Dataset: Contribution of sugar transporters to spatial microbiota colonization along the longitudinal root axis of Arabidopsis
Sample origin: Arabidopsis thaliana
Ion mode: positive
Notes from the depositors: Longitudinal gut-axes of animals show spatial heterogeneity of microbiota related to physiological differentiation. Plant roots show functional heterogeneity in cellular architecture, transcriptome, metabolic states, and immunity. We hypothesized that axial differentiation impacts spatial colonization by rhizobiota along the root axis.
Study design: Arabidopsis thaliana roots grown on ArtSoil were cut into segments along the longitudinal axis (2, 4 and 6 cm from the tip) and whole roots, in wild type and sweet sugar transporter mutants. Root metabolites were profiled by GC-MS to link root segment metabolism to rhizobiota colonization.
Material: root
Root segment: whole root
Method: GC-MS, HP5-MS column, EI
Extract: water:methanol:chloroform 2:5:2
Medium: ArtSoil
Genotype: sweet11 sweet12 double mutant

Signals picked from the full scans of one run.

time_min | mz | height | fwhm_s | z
14.60 | 155.0 | 4.8e3 | 2 | -
14.60 | 214.0 | 4.5e3 | 1 | -
14.60 | 198.0 | 4.5e3 | 2 | -
14.60 | 113.0 | 4.1e3 | 3 | -
14.60 | 228.0 | 4.0e3 | 2 | -
14.60 | 241.1 | 3.8e3 | 2 | -
14.60 | 135.0 | 3.6e3 | 2 | -
14.60 | 156.0 | 3.5e3 | 2 | -
14.60 | 232.1 | 3.3e3 | 2 | -
14.60 | 213.1 | 3.2e3 | 2 | -
14.60 | 185.0 | 3.2e3 | 2 | -
14.60 | 227.0 | 3.0e3 | 2 | -
14.60 | 176.0 | 2.9e3 | 2 | -
14.60 | 128.0 | 2.8e3 | 2 | -
14.60 | 119.0 | 2.7e3 | 3 | -
14.60 | 170.0 | 2.7e3 | 2 | -
14.60 | 61.0 | 2.7e3 | 2 | -
14.60 | 273.1 | 2.7e3 | 2 | -
14.60 | 269.1 | 2.5e3 | 2 | -
14.60 | 341.1 | 2.4e3 | 2 | -
14.60 | 256.0 | 2.2e3 | 2 | -
14.60 | 98.0 | 2.1e3 | 3 | -
14.60 | 260.1 | 1.1e4 | 2 | -
14.60 | 231.1 | 8.5e3 | 2 | -
14.60 | 216.0 | 5.8e3 | 2 | -
14.60 | 199.0 | 5.0e3 | 2 | -
14.60 | 114.0 | 4.3e3 | 2 | -
14.60 | 286.0 | 2.8e3 | 1 | -
14.60 | 290.1 | 2.2e3 | 2 | -
14.61 | 364.2 | 5.0e3 | 2 | -
14.64 | 403.2 | 1.2e4 | 2 | 1
14.64 | 503.3 | 1.1e4 | 2 | 1
14.64 | 402.1 | 2.1e3 | 2 | -
14.65 | 160.0 | 3.8e3 | 2 | -
14.66 | 299.1 | 2.4e3 | 2 | -
14.67 | 303.1 | 3.0e3 | 3 | -
14.68 | 317.1 | 5.3e3 | 2 | -
14.68 | 271.1 | 3.4e3 | 3 | -
14.68 | 203.1 | 1.1e4 | 2 | -
14.68 | 435.2 | 6.8e3 | 2 | 1
14.68 | 169.0 | 5.4e3 | 3 | -
14.68 | 345.1 | 5.1e3 | 2 | 1
14.68 | 361.1 | 4.6e3 | 2 | 1
14.68 | 393.2 | 3.2e3 | 2 | -
14.68 | 265.1 | 2.9e3 | 2 | -
14.70 | 178.0 | 4.9e3 | 2 | -
14.70 | 369.1 | 2.5e3 | 2 | -
14.70 | 397.1 | 2.1e3 | 2 | 1
14.74 | 432.2 | 6.3e3 | 2 | -
14.74 | 273.1 | 3.1e3 | 1 | -
14.75 | 99.0 | 8.3e3 | 3 | -
14.75 | 433.2 | 5.1e3 | 2 | -
14.75 | 61.0 | 4.7e3 | 3 | -
14.75 | 97.0 | 4.6e3 | 3 | -
14.75 | 112.0 | 4.4e3 | 2 | -
14.75 | 360.2 | 4.3e3 | 2 | 1
14.75 | 272.1 | 3.9e3 | 2 | -
14.75 | 434.2 | 3.7e3 | 2 | -
14.75 | 107.0 | 3.5e3 | 3 | -
14.75 | 363.2 | 2.8e3 | 2 | -
14.75 | 80.0 | 2.5e3 | 3 | -
14.75 | 394.1 | 2.2e3 | 2 | -
14.75 | 202.1 | 1.9e4 | 2 | -
14.75 | 116.1 | 1.9e4 | 2 | -
14.75 | 128.1 | 1.8e4 | 2 | -
14.75 | 265.1 | 1.7e4 | 2 | 1
14.75 | 245.1 | 1.7e4 | 2 | -
14.75 | 302.1 | 1.6e4 | 2 | -
14.75 | 127.0 | 1.5e4 | 3 | -
14.75 | 270.1 | 1.5e4 | 2 | -
14.75 | 390.2 | 1.3e4 | 2 | 1
14.75 | 228.1 | 1.3e4 | 2 | -
14.75 | 345.1 | 1.2e4 | 2 | -
14.75 | 169.1 | 1.2e4 | 2 | -
14.75 | 260.1 | 1.1e4 | 2 | -
14.75 | 304.1 | 1.1e4 | 2 | -
14.75 | 242.1 | 1.1e4 | 2 | -
14.75 | 188.1 | 1.0e4 | 3 | -
14.75 | 214.1 | 9.8e3 | 2 | -
14.75 | 259.1 | 9.8e3 | 2 | -
14.75 | 82.0 | 9.8e3 | 2 | -
14.75 | 88.0 | 9.3e3 | 2 | -
14.75 | 200.1 | 9.0e3 | 2 | -
14.75 | 334.1 | 8.6e3 | 2 | -
14.75 | 248.1 | 7.8e3 | 2 | -
14.75 | 141.1 | 7.3e3 | 2 | -
14.75 | 151.0 | 7.2e3 | 2 | -
14.75 | 359.2 | 6.7e3 | 2 | -
14.75 | 155.1 | 6.7e3 | 2 | -
14.75 | 303.1 | 6.3e3 | 2 | -
14.75 | 70.0 | 6.3e3 | 2 | -
14.75 | 84.0 | 6.2e3 | 3 | -
14.75 | 241.1 | 6.0e3 | 3 | -
14.75 | 198.1 | 5.8e3 | 2 | -
14.75 | 271.1 | 5.7e3 | 2 | -
14.75 | 342.1 | 5.6e3 | 2 | -
14.75 | 67.0 | 5.5e3 | 2 | -
14.75 | 196.0 | 5.5e3 | 2 | -
14.75 | 254.1 | 5.0e3 | 2 | -
14.75 | 152.0 | 4.7e3 | 2 | -
14.75 | 350.1 | 4.5e3 | 2 | -
14.75 | 185.0 | 4.1e3 | 2 | -
14.75 | 379.1 | 3.7e3 | 2 | -
14.75 | 182.0 | 3.6e3 | 2 | -
14.75 | 237.0 | 3.5e3 | 2 | -
14.75 | 335.1 | 3.4e3 | 2 | -
14.75 | 288.1 | 3.4e3 | 2 | -
14.75 | 315.1 | 3.4e3 | 2 | -
14.75 | 351.1 | 3.0e3 | 2 | -
14.75 | 381.1 | 2.7e3 | 2 | 1
14.75 | 409.2 | 2.6e3 | 2 | 1
14.75 | 348.1 | 2.6e3 | 2 | -
14.75 | 68.0 | 2.4e3 | 3 | -
14.75 | 139.0 | 2.3e3 | 2 | -
14.75 | 255.1 | 2.2e3 | 2 | -
14.75 | 464.2 | 1.9e4 | 2 | 1
14.75 | 115.0 | 1.8e4 | 2 | -
14.75 | 344.1 | 1.8e4 | 2 | -
14.75 | 256.1 | 1.8e4 | 2 | -
14.75 | 247.1 | 1.8e4 | 2 | -
14.75 | 132.1 | 1.6e4 | 2 | -
14.75 | 333.2 | 1.4e4 | 2 | -
14.75 | 268.1 | 1.4e4 | 2 | -
14.75 | 358.2 | 1.4e4 | 2 | -
14.75 | 331.1 | 1.4e4 | 2 | -
14.75 | 113.0 | 1.1e4 | 2 | -
14.75 | 187.1 | 1.0e4 | 2 | -
14.75 | 330.1 | 9.9e3 | 2 | -
14.75 | 336.1 | 9.6e3 | 2 | 1
14.75 | 448.2 | 9.3e3 | 2 | 1
14.75 | 240.1 | 9.3e3 | 2 | -
14.75 | 86.0 | 8.0e3 | 2 | -
14.75 | 87.0 | 8.0e3 | 2 | -
14.75 | 170.0 | 7.6e3 | 2 | -
14.75 | 126.0 | 7.5e3 | 2 | -
14.75 | 261.1 | 7.5e3 | 2 | -
14.75 | 554.3 | 7.2e3 | 2 | 1
14.75 | 290.1 | 7.2e3 | 2 | -
14.75 | 389.2 | 7.0e3 | 2 | -
14.75 | 168.1 | 6.6e3 | 2 | -
14.75 | 257.1 | 6.4e3 | 2 | -
14.75 | 85.0 | 6.1e3 | 3 | -
14.75 | 286.1 | 6.0e3 | 2 | 1
14.75 | 346.1 | 5.9e3 | 2 | -
14.75 | 316.1 | 5.5e3 | 2 | -
14.75 | 422.2 | 5.3e3 | 2 | 1
14.75 | 71.1 | 5.3e3 | 3 | -
14.75 | 480.3 | 4.8e3 | 2 | 1
14.75 | 393.1 | 4.6e3 | 2 | -
14.75 | 328.1 | 4.4e3 | 2 | -
14.75 | 180.0 | 4.4e3 | 2 | -
14.75 | 523.3 | 3.9e3 | 2 | 1
14.75 | 258.1 | 3.5e3 | 2 | -
14.75 | 111.0 | 3.4e3 | 3 | -
14.75 | 98.0 | 3.2e3 | 3 | -
14.75 | 249.0 | 3.1e3 | 2 | -
14.75 | 314.1 | 3.0e3 | 2 | -
14.75 | 289.1 | 2.9e3 | 2 | -
14.75 | 110.0 | 2.8e3 | 2 | -
14.75 | 405.1 | 2.8e3 | 2 | -
14.75 | 284.1 | 2.7e3 | 2 | -
14.75 | 81.0 | 2.7e3 | 3 | -
14.75 | 153.0 | 2.6e3 | 2 | -
14.75 | 199.0 | 2.5e3 | 2 | -
14.75 | 556.3 | 2.4e3 | 2 | 1
14.75 | 408.2 | 2.3e3 | 2 | -
14.75 | 138.0 | 2.2e3 | 2 | -
14.76 | 420.2 | 4.0e3 | 2 | -
14.76 | 347.1 | 3.0e3 | 2 | -
14.76 | 184.0 | 3.0e3 | 3 | -
14.76 | 421.2 | 2.3e3 | 2 | -
14.76 | 166.0 | 2.1e3 | 2 | -
14.80 | 200.1 | 1.5e4 | 2 | -
14.80 | 228.1 | 1.3e4 | 2 | -
14.80 | 86.0 | 1.0e4 | 2 | -
14.80 | 329.2 | 7.8e3 | 2 | -
14.80 | 140.0 | 7.3e3 | 2 | -
14.80 | 146.1 | 6.7e3 | 3 | -
14.80 | 202.1 | 6.3e3 | 2 | -
14.80 | 214.1 | 6.0e3 | 2 | -
14.80 | 102.0 | 5.6e3 | 2 | -
14.80 | 114.0 | 5.2e3 | 2 | -
14.80 | 88.1 | 4.9e3 | 2 | -
14.80 | 435.2 | 4.7e3 | 2 | -
14.80 | 330.1 | 4.3e3 | 2 | -
14.80 | 186.0 | 4.1e3 | 2 | -
14.80 | 112.0 | 4.0e3 | 2 | -
14.80 | 272.1 | 3.5e3 | 2 | -
14.80 | 274.1 | 3.0e3 | 2 | -
14.80 | 313.2 | 2.1e3 | 2 | -
14.81 | 434.3 | 9.9e3 | 2 | -
14.81 | 258.1 | 2.7e3 | 3 | -
14.81 | 419.2 | 2.7e3 | 2 | -
14.81 | 188.1 | 1.8e4 | 2 | -
14.81 | 273.1 | 8.2e3 | 2 | -
14.81 | 403.2 | 5.3e3 | 2 | 1
14.81 | 436.2 | 2.6e3 | 2 | -
14.81 | 213.0 | 2.1e3 | 2 | -
14.81 | 518.3 | 1.2e4 | 2 | 1
14.81 | 428.2 | 7.4e3 | 2 | 1
